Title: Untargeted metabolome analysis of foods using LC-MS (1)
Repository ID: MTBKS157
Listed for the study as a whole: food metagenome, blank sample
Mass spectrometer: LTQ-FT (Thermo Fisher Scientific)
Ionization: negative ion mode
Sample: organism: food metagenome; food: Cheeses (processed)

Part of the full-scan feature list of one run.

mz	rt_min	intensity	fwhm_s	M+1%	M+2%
877.380	18.83	3.7e4	8	-	-
846.385	18.83	2.9e4	8	-	-
453.210	18.83	2.5e4	9	-	-
1280.726	18.87	6.3e4	9	84	29
677.227	18.87	6.3e4	9	28	-
685.352	18.87	5.7e4	9	30	-
749.347	18.87	3.2e4	11	43	-
383.123	18.94	3.0e4	9	14	-
830.956	18.98	5.1e4	12	77	-
546.242	19.02	4.2e4	15	23	-
839.401	19.02	3.0e4	15	33	-
841.419	19.15	3.5e4	10	32	9
723.325	19.19	9.3e4	10	24	4
598.321	19.19	6.1e4	12	25	-
712.346	19.23	6.3e4	10	27	4
727.376	19.27	5.0e4	12	30	-
763.353	19.27	2.8e4	10	32	24
790.483	19.31	7.8e4	12	35	7
453.210	19.35	5.0e4	10	15	-
871.471	19.44	9.2e4	11	39	6
607.321	19.49	3.2e4	16	24	4
259.130	19.53	6.2e4	10	10	-
282.084	19.58	3.0e4	7	-	-
633.273	19.61	4.5e4	17	24	4
358.198	19.65	7.2e4	25	15	-
484.241	19.65	6.2e4	217	23	2
282.084	19.69	1.6e5	12	9	-
601.152	19.69	1.0e5	12	18	29
600.336	19.69	5.8e4	140	23	-
318.061	19.69	4.0e4	15	8	28
517.215	19.69	3.9e4	190	20	-
565.176	19.69	2.8e4	12	19	-
218.067	19.90	3.0e4	16	7	-
486.184	20.08	1.2e5	16	17	1
1046.467	20.08	1.1e5	16	47	12
522.730	20.13	2.9e4	16	-	-
478.231	20.17	4.9e4	19	18	2
674.175	20.22	2.6e4	16	22	-
623.192	20.44	1.0e5	17	20	3
645.300	20.44	4.7e4	17	30	4
